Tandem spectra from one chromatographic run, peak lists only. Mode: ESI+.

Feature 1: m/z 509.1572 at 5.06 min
109.022;4%  116.068;3%  127.037;3%  135.120;3%  165.092;4%  179.088;3%  181.080;4%  213.066;3%  213.095;6%  219.085;3%  232.101;3%  250.066;4%  250.169;4%  251.071;37%  252.069;8%  257.152;3%  261.103;3%  265.082;7%  266.092;5%  269.081;9%  270.087;8%  272.102;4%  281.080;100%  282.083;23%  283.105;3%  283.160;3%  288.087;3%  299.089;20%  300.092;6%  308.234;4%  313.083;3%  373.684;4%  398.143;4%  447.065;4%  498.096;4%  507.229;3%

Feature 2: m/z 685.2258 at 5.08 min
119.084;3%  159.116;3%  165.091;3%  263.055;21%  295.068;4%  331.164;3%  345.104;4%  395.072;10%  396.116;5%  410.102;11%  411.097;4%  412.110;6%  425.056;4%  425.122;100%  426.074;3%  426.124;27%  427.137;89%  428.138;26%  429.119;4%  429.151;4%  445.149;4%

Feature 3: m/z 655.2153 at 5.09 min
233.004;4%  263.052;13%  395.071;9%  410.095;14%  425.122;100%  426.127;21%  427.135;47%  428.141;17%  445.149;3%

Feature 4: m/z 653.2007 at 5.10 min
395.077;6%  397.181;4%  410.100;13%  425.122;100%  426.126;21%  427.137;22%

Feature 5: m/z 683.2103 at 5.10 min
295.073;4%  395.071;5%  396.070;3%  410.094;13%  417.182;4%  425.121;100%  426.125;29%  427.132;23%

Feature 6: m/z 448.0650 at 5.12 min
165.979;7%  194.010;100%  195.011;14%  196.006;12%  281.079;37%  282.084;6%  448.067;18%

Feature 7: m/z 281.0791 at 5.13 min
84.959;6%  99.044;6%  107.084;6%  115.076;5%  119.045;5%  128.064;5%  136.117;4%  179.069;7%  197.136;6%  205.101;9%  205.204;6%  218.083;6%  219.079;2%  222.060;3%  223.103;8%  227.014;7%  239.097;4%  248.093;4%  251.083;4%  251.130;5%  259.094;5%  261.099;5%  266.074;7%  281.080;100%

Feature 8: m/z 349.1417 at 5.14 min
83.081;4%  89.070;5%  95.084;3%  110.974;3%  149.101;3%  159.048;6%  159.120;3%  175.145;4%  207.138;5%  216.061;5%  223.110;5%  238.036;3%  240.046;4%  243.090;5%  255.031;3%  257.972;4%  287.056;4%  302.078;5%  304.086;3%  307.036;4%  314.066;4%  318.058;8%  321.068;3%  323.989;3%  324.111;4%  331.154;4%  332.053;4%  332.073;4%  333.086;7%  333.249;4%  340.132;4%  340.296;5%  340.684;3%  341.116;4%  347.104;19%  349.144;100%

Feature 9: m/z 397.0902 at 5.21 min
127.039;4%  151.001;3%  151.114;2%  168.009;2%  172.051;3%  177.008;3%  179.083;2%  181.082;3%  183.030;7%  187.118;3%  211.018;3%  213.933;3%  241.034;2%  243.136;3%  259.065;3%  271.066;2%  275.056;2%  287.062;3%  299.095;4%  310.134;3%  312.069;3%  313.073;5%  325.105;3%  327.088;4%  330.078;3%  343.080;2%  349.059;2%  358.071;5%  367.043;3%  373.092;34%  375.109;3%  382.051;2%  390.180;2%  395.074;5%  395.116;7%  397.092;100%

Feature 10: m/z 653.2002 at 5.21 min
395.074;24%  396.080;5%  397.085;4%  410.096;11%  425.121;100%  426.124;23%  427.126;4%

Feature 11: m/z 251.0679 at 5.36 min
83.078;4%  99.115;4%  105.067;4%  107.086;6%  121.103;7%  123.008;4%  133.101;8%  147.100;5%  161.083;2%  164.935;5%  165.043;5%  165.087;3%  166.090;4%  176.138;4%  185.038;5%  190.052;6%  191.146;6%  195.066;3%  195.095;4%  199.065;5%  204.033;3%  225.006;4%  227.057;4%  227.127;4%  228.093;5%  234.076;4%  240.041;9%  241.049;6%  249.111;7%  251.069;100%

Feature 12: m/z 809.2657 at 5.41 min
125.061;7%  139.114;8%  211.058;13%  219.184;6%  229.091;7%  241.070;30%  247.070;9%  259.094;9%  259.140;10%  315.054;8%  318.138;6%  324.145;6%  329.067;7%  333.658;9%  338.078;8%  373.089;33%  373.127;15%  374.085;17%  391.090;8%  395.076;43%  396.075;7%  403.138;100%  404.119;9%  404.146;11%  411.102;8%  419.202;8%  425.120;74%  426.118;27%  581.201;8%  582.201;12%  649.146;8%  671.177;7%  713.684;8%  778.914;9%  807.376;6%  807.427;7%

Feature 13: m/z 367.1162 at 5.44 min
127.090;5%  133.062;4%  139.042;4%  144.078;3%  163.025;4%  164.063;6%  175.078;5%  179.107;3%  199.083;4%  202.993;7%  227.063;4%  229.000;4%  229.044;4%  229.085;9%  233.032;7%  237.119;5%  243.177;3%  248.063;5%  249.139;5%  251.097;5%  259.086;4%  264.073;4%  265.123;4%  275.080;9%  285.909;5%  294.065;3%  331.060;5%  331.252;5%  337.077;7%  346.071;11%  350.152;5%  351.982;5%  352.091;5%  353.132;4%  365.105;12%  367.117;100%

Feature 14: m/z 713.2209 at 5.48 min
425.085;26%  426.088;4%  440.107;17%  441.107;5%  455.132;100%  456.133;26%  457.142;4%

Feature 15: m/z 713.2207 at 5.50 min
165.091;4%  425.085;24%  426.087;4%  440.109;13%  455.133;100%  456.132;17%  457.137;3%

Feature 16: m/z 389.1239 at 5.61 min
165.052;3%  183.082;1%  185.060;1%  267.070;2%  270.050;1%  273.042;1%  281.040;1%  282.047;1%  283.051;1%  285.038;2%  285.074;2%  286.079;2%  288.073;1%  295.060;1%  297.074;1%  298.044;2%  301.034;2%  313.070;11%  314.078;2%  315.072;1%  316.060;2%  328.094;6%  331.083;25%  332.084;7%  341.064;5%  343.085;3%  349.135;2%  355.082;2%  356.091;17%  357.099;2%  359.075;6%  359.122;1%  373.096;3%  374.101;6%  379.115;1%  389.125;100%

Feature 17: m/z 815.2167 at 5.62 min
365.063;24%  366.068;5%  380.087;9%  395.111;100%  396.113;24%  397.095;5%  397.112;5%  411.068;12%  426.093;7%  441.116;88%  442.120;21%  443.124;3%

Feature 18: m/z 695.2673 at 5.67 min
323.147;100%  324.150;16%  365.063;20%  366.065;3%  380.087;7%  395.110;68%  396.113;16%  397.116;3%

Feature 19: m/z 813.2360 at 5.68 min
365.063;27%  366.065;5%  380.086;12%  395.110;100%  396.114;20%  441.117;9%

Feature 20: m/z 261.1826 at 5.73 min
107.086;5%  131.053;6%  145.062;6%  161.057;4%  169.060;6%  177.056;8%  178.059;4%  183.085;5%  189.057;13%  190.058;10%  201.053;16%  202.027;4%  202.057;9%  203.069;7%  203.179;8%  205.044;6%  206.057;12%  213.051;6%  213.096;5%  214.060;6%  216.075;5%  217.047;12%  217.087;10%  220.177;6%  226.051;5%  227.073;11%  228.072;14%  229.050;40%  230.054;36%  243.063;8%  243.101;21%  244.070;12%  245.077;9%  259.095;51%  259.164;15%  261.184;100%

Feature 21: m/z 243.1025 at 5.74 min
115.053;2%  128.061;2%  129.066;3%  131.049;24%  136.085;2%  143.051;2%  147.043;2%  154.076;3%  159.047;6%  168.053;2%  170.065;2%  171.047;4%  173.059;7%  175.041;6%  177.058;4%  185.060;5%  187.039;15%  189.054;58%  190.059;13%  197.057;4%  199.035;3%  201.057;20%  202.058;5%  203.070;5%  204.078;2%  210.076;2%  213.052;4%  215.072;7%  216.110;2%  219.072;2%  221.005;2%  227.069;4%  243.103;100%

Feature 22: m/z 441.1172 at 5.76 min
147.119;4%  160.115;5%  179.145;6%  187.142;5%  197.139;6%  201.065;5%  205.055;7%  209.114;5%  243.099;4%  244.061;5%  249.153;4%  262.118;4%  273.061;5%  280.199;5%  298.193;5%  310.140;6%  314.138;6%  317.062;6%  321.056;4%  327.233;5%  331.097;8%  338.259;5%  342.116;6%  343.088;5%  347.098;6%  359.003;5%  381.094;8%  388.183;5%  407.162;4%  408.704;8%  411.072;21%  422.286;6%  427.119;5%  427.169;7%  439.200;15%  441.119;100%

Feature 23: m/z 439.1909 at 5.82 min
79.051;4%  131.002;8%  147.032;9%  155.026;2%  156.036;17%  158.018;2%  158.997;2%  160.077;3%  174.036;2%  189.006;4%  191.033;3%  200.997;2%  209.152;3%  219.023;2%  219.053;3%  228.060;8%  259.249;3%  277.139;9%  278.140;5%  284.714;2%  293.053;4%  294.073;2%  317.179;7%  342.125;3%  358.166;40%  358.663;11%  359.167;7%  370.157;2%  372.127;3%  378.168;2%  381.203;2%  390.156;2%  411.071;5%  430.182;3%  437.295;2%  439.191;100%

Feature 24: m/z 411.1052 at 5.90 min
85.028;9%  123.052;11%  133.101;20%  138.056;12%  145.061;9%  149.042;9%  153.052;10%  159.030;10%  171.082;11%  187.109;14%  211.155;11%  214.061;12%  217.159;11%  219.066;10%  220.084;10%  229.073;11%  230.037;10%  232.043;9%  255.099;18%  255.133;11%  261.022;11%  266.097;11%  269.182;9%  273.076;12%  287.148;11%  296.369;10%  301.078;10%  308.107;9%  309.116;12%  329.051;12%  357.095;10%  378.093;9%  408.119;18%  409.130;25%  409.181;26%  411.108;100%

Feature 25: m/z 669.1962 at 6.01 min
349.141;4%  411.105;100%  412.107;24%  437.195;29%  438.198;30%  439.198;3%  601.239;5%

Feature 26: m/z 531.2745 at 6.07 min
83.014;6%  119.085;100%  122.035;6%  133.045;5%  133.102;5%  135.079;10%  137.060;5%  165.084;6%  175.038;6%  190.042;5%  197.028;5%  200.136;5%  209.120;7%  243.167;5%  257.114;5%  259.101;17%  264.136;8%  273.042;5%  277.141;6%  280.183;5%  281.931;5%  304.188;5%  312.126;6%  314.048;6%  369.098;6%  385.091;5%  394.251;6%  403.070;6%  408.001;5%  411.284;5%  427.103;8%  461.095;6%  461.464;6%  490.124;5%  512.151;6%  529.302;5%

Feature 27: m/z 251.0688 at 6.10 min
111.036;9%  121.086;9%  123.039;5%  135.118;6%  145.009;8%  165.072;11%  166.021;10%  173.096;8%  175.111;13%  177.049;8%  195.058;12%  206.124;8%  212.061;9%  216.077;9%  229.063;6%  233.121;10%  235.040;4%  244.105;11%  246.984;6%  251.070;100%

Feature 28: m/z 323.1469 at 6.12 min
75.907;2%  111.117;2%  115.073;2%  123.041;2%  126.043;2%  137.024;2%  149.126;2%  169.067;2%  171.047;4%  182.077;2%  183.076;2%  189.048;2%  199.064;2%  205.009;2%  212.081;2%  213.053;3%  227.057;4%  229.274;2%  233.182;3%  241.047;6%  253.087;7%  255.053;20%  256.060;3%  258.075;2%  270.075;55%  272.077;2%  281.078;18%  282.089;3%  283.096;2%  285.110;2%  290.077;5%  297.117;2%  299.102;5%  310.084;2%  321.205;4%  323.147;100%

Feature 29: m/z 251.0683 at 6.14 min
112.039;4%  114.068;4%  123.113;6%  157.017;4%  166.087;4%  167.061;3%  174.968;4%  175.047;4%  177.131;3%  186.093;3%  189.040;6%  190.085;4%  201.078;4%  206.044;6%  225.135;4%  228.081;3%  229.087;4%  241.113;6%  251.069;100%

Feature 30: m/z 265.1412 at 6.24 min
100.070;6%  111.040;5%  131.054;11%  133.913;12%  134.059;22%  134.111;10%  141.073;5%  156.186;6%  159.019;6%  169.054;11%  169.104;11%  170.991;8%  171.134;8%  177.058;8%  190.052;7%  195.050;6%  196.051;6%  213.055;8%  225.048;9%  239.042;3%  247.120;7%  247.238;7%  259.094;11%  260.048;7%  265.142;100%

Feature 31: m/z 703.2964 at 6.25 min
317.173;3%  441.113;19%  442.122;23%  443.120;5%  469.152;8%  472.165;3%  482.160;6%  483.164;15%  484.170;10%  485.161;3%  496.178;5%  497.182;29%  498.181;18%  499.181;8%  500.185;4%  515.191;3%  525.213;5%  537.297;5%  538.301;5%  542.178;4%  543.193;4%  556.200;4%  557.205;5%  629.227;3%  630.230;5%  633.252;3%  657.255;22%  658.262;17%  659.260;13%  660.270;7%  685.292;8%  686.290;3%  699.353;15%  700.355;39%  701.365;10%  703.295;100%

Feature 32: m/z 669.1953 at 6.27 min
243.172;3%  345.242;5%  349.145;4%  411.069;5%  411.107;16%  426.081;4%  441.115;100%  442.120;22%  443.125;4%

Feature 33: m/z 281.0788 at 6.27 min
95.085;28%  95.122;6%  101.935;11%  154.046;10%  200.109;14%  205.113;10%  206.985;11%  239.042;7%  239.103;10%  242.045;4%  243.107;8%  245.020;12%  262.217;6%  281.082;100%

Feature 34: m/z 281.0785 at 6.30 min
83.086;8%  95.088;8%  107.083;10%  108.089;7%  109.101;10%  123.124;13%  141.091;10%  152.963;4%  155.145;8%  159.116;8%  161.130;10%  166.963;4%  179.019;8%  195.081;12%  222.195;4%  223.101;7%  225.032;10%  241.073;7%  243.222;7%  249.087;10%  249.151;8%  255.071;14%  257.109;10%  258.091;13%  263.204;9%  267.089;11%  278.221;8%  281.082;100%

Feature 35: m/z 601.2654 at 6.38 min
81.069;16%  125.068;22%  130.053;19%  159.117;16%  161.134;17%  163.145;16%  184.100;16%  209.058;19%  228.001;19%  240.071;19%  243.173;15%  279.204;26%  282.093;19%  341.708;17%  345.238;100%  355.893;17%  356.129;16%  356.204;16%  360.106;17%  371.104;28%  375.095;17%  375.255;72%  376.245;19%  393.147;17%  395.118;16%  421.661;20%  440.130;16%  472.211;18%  480.135;22%  485.230;17%  496.323;23%  583.250;22%  585.436;29%  597.734;17%  598.267;19%  601.261;70%

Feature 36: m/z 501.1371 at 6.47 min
137.059;5%  155.075;4%  157.099;4%  165.054;21%  166.060;5%  177.004;3%  190.078;3%  203.136;3%  211.030;5%  226.053;3%  229.087;8%  241.070;10%  243.104;5%  243.772;5%  259.098;25%  260.103;5%  263.050;4%  265.078;6%  267.158;3%  269.070;7%  269.208;4%  271.112;3%  275.142;4%  321.059;6%  322.067;5%  336.087;6%  345.231;3%  379.123;3%  384.114;4%  390.171;3%  395.113;3%  437.999;3%  439.092;3%  481.176;3%  499.259;7%  501.141;100%

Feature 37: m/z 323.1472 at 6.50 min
110.073;2%  123.116;2%  128.062;3%  199.160;5%  203.041;2%  211.073;2%  225.092;2%  233.144;9%  253.005;2%  255.067;2%  261.099;2%  271.099;2%  272.069;2%  275.088;2%  281.043;2%  281.079;33%  285.111;2%  290.080;3%  294.075;2%  297.112;6%  299.088;5%  311.148;2%  312.038;2%  321.204;52%  323.147;100%

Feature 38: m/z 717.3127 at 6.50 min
229.090;3%  385.091;3%  417.124;2%  445.178;4%  447.172;3%  468.140;3%  469.153;10%  470.157;3%  471.167;5%  473.172;3%  482.164;4%  483.166;12%  484.172;9%  485.163;3%  496.178;3%  497.182;18%  498.189;17%  500.200;4%  511.189;2%  526.224;4%  571.213;9%  572.216;5%  572.257;3%  573.236;4%  599.263;3%  646.272;3%  647.292;4%  671.268;10%  672.280;13%  673.273;6%  674.280;5%  675.273;3%  699.297;10%  700.297;3%  701.305;3%  717.312;100%

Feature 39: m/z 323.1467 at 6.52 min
85.103;2%  95.082;1%  111.079;1%  113.096;2%  131.001;2%  133.066;1%  165.086;2%  171.081;2%  181.062;1%  182.072;1%  187.074;2%  211.075;3%  217.054;2%  227.127;1%  229.101;2%  233.140;2%  239.070;2%  241.047;2%  243.111;4%  257.064;2%  263.061;2%  267.144;2%  269.077;2%  271.097;3%  281.078;25%  282.080;8%  285.108;1%  294.078;9%  297.116;2%  299.092;7%  301.088;2%  302.066;2%  313.064;2%  321.139;2%  321.203;28%  323.146;100%

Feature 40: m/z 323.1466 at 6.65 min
81.071;3%  107.079;3%  155.086;5%  167.103;2%  187.034;2%  188.085;3%  201.087;2%  203.040;3%  213.054;7%  225.088;3%  229.053;3%  230.098;5%  239.062;3%  241.051;5%  241.082;2%  250.111;2%  252.942;3%  255.064;6%  257.156;2%  267.848;3%  268.060;2%  272.066;2%  275.180;4%  276.277;3%  281.078;31%  282.082;11%  294.076;7%  298.120;2%  299.084;4%  302.104;2%  303.057;3%  303.124;2%  303.230;3%  305.246;3%  310.137;3%  323.147;100%

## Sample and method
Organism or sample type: Citrus sinensis
Instrument: maXis 4G
Study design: Leaf tissue of sweet orange trees from orchards was profiled by untargeted metabolomics. Trees include huanglongbing (greening) affected trees and survivor trees with modest decline.
Preparation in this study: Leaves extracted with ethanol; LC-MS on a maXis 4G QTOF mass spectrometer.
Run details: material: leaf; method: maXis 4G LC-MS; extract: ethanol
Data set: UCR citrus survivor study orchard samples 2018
